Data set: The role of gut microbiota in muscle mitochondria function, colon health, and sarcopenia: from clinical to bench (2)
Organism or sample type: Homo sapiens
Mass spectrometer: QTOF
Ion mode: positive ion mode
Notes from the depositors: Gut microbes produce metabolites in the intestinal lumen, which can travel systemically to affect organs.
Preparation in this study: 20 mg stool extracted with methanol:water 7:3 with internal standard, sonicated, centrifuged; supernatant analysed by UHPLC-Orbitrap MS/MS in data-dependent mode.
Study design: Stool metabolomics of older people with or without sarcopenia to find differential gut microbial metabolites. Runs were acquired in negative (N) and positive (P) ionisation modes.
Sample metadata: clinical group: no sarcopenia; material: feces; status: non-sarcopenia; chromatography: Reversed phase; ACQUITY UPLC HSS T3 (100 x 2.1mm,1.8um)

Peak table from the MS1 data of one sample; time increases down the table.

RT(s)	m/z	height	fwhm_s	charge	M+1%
154	85.029	3.1e2	6	-	-
154	225.111	3.1e2	7	-	-
155	150.128	6.4e2	8	-	-
155	151.075	9.6e2	26	-	-
156	91.015	4.3e2	45	-	-
156	310.074	4.2e2	2	-	-
156	237.110	3.8e2	8	-	-
156	230.117	3.5e2	3	-	-
156	235.096	3.0e2	5	-	-
156	281.149	4.5e2	6	-	-
156	197.080	4.5e2	17	-	-
156	317.150	3.3e2	2	-	-
157	245.186	9.8e2	3	-	-
157	314.181	9.5e2	3	-	-
157	207.149	8.9e2	4	-	-
157	297.154	5.8e2	2	-	-
157	125.060	2.9e2	4	-	-
158	196.097	6.8e2	3	-	-
158	267.133	5.4e2	5	-	-
158	159.992	4.8e2	105	-	-
158	331.949	2.9e2	2	-	-
158	86.061	6.0e2	3	-	-
158	285.144	5.5e2	2	-	-
158	155.107	3.6e2	10	-	-
158	91.055	3.3e2	5	-	-
159	93.070	3.6e2	6	-	-
159	293.149	6.3e2	4	-	-
159	254.175	6.1e2	5	-	-
159	74.932	2.7e2	4	-	-
160	258.112	1.0e3	5	-	-
160	160.079	9.3e2	3	-	-
160	133.086	8.7e2	2	-	-
160	89.060	8.0e2	3	-	-
160	177.112	4.3e2	2	-	-
160	122.965	6.1e2	59	-	-
161	248.114	7.2e2	2	-	-
161	226.071	4.8e2	4	-	-
161	310.201	4.8e2	2	-	-
162	213.074	4.7e2	2	-	-
162	207.102	3.5e2	7	-	-
